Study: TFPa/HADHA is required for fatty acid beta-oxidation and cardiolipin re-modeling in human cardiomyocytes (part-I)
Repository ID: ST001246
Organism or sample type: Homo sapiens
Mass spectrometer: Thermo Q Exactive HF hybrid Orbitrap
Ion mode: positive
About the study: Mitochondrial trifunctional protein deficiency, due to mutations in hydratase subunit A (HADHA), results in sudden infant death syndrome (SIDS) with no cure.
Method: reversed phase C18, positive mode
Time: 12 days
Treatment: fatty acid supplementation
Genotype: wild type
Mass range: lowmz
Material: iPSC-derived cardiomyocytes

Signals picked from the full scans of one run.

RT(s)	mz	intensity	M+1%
319	216.096	7.4e5	-
319	746.059	1.2e6	-
319	735.473	1.0e6	-
319	883.610	8.4e5	-
319	734.209	6.4e5	-
320	772.523	1.3e6	59
320	605.550	1.9e6	-
320	740.059	7.7e5	-
321	187.632	1.9e6	-
321	187.638	1.1e6	-
321	882.606	1.1e6	-
321	187.883	1.0e6	-
322	159.011	1.0e6	-
323	760.200	1.2e6	-
323	755.851	8.6e5	-
323	762.671	1.6e6	-
323	783.637	1.1e6	-
324	125.000	1.5e6	-
324	772.076	1.4e6	-
324	787.908	7.5e5	-
324	760.188	1.5e6	35
324	787.939	9.6e5	-
324	778.515	4.7e5	-
324	190.895	4.0e5	-
324	754.865	1.9e6	-
324	735.608	1.8e6	-
325	304.211	1.6e6	-
325	767.407	1.3e6	-
325	755.835	1.3e6	-
325	780.590	1.2e6	-
325	765.598	1.0e6	-
325	197.637	5.7e5	-
326	605.550	1.7e6	-
326	771.573	1.1e6	-
327	778.568	3.8e5	-
327	202.903	1.7e6	-
327	811.692	1.5e6	-
327	784.583	1.5e6	54
327	606.554	1.0e6	-
327	197.154	4.9e5	-
328	809.652	1.3e6	-
328	792.703	6.3e5	-
329	833.585	1.8e6	-
329	744.589	3.0e5	-
329	813.545	4.3e5	-
329	232.119	9.9e5	-
330	798.628	5.3e5	-
330	858.598	3.8e5	-
330	130.161	3.4e5	-
330	625.624	7.6e5	44
330	522.515	5.2e5	-
330	478.389	4.8e5	-
331	748.585	2.3e6	44
331	782.606	6.9e5	46
331	194.118	3.1e5	-
331	518.456	1.7e6	33
331	574.519	8.0e5	-
331	786.735	5.5e5	-
331	122.606	2.2e5	-
331	165.091	2.1e5	-
331	728.605	7.2e5	-
331	546.488	4.2e5	-
331	198.648	3.4e5	-
331	122.604	3.0e5	-
331	207.102	1.7e5	-
331	808.537	1.7e5	-
332	818.607	2.9e5	-
332	198.653	2.0e5	-
332	159.030	5.8e5	-
332	493.435	3.4e5	-
332	575.522	3.2e5	-
333	214.102	8.4e5	-
333	217.089	8.0e5	-
333	809.083	4.6e5	-
333	787.690	1.8e6	-
333	196.903	1.7e6	-
333	787.518	1.5e6	-
333	797.586	9.1e5	95
333	760.321	6.1e5	-
333	814.264	6.1e5	-
333	729.606	3.7e5	-
333	179.632	3.2e5	-
333	815.322	3.1e5	-
333	786.197	2.0e5	-
333	203.156	1.8e5	-
334	834.599	5.8e5	-
334	740.520	1.0e6	39
334	577.519	4.3e5	-
335	835.600	3.3e5	-
335	203.151	2.4e5	-
335	258.098	3.2e5	-
335	830.637	2.9e5	-
335	740.555	1.5e6	47
335	745.623	7.2e5	63
335	179.636	2.0e5	-
336	546.524	4.3e5	-
336	824.618	3.7e5	-
336	810.650	2.3e5	-
336	265.144	1.8e5	-
336	564.535	1.5e6	40
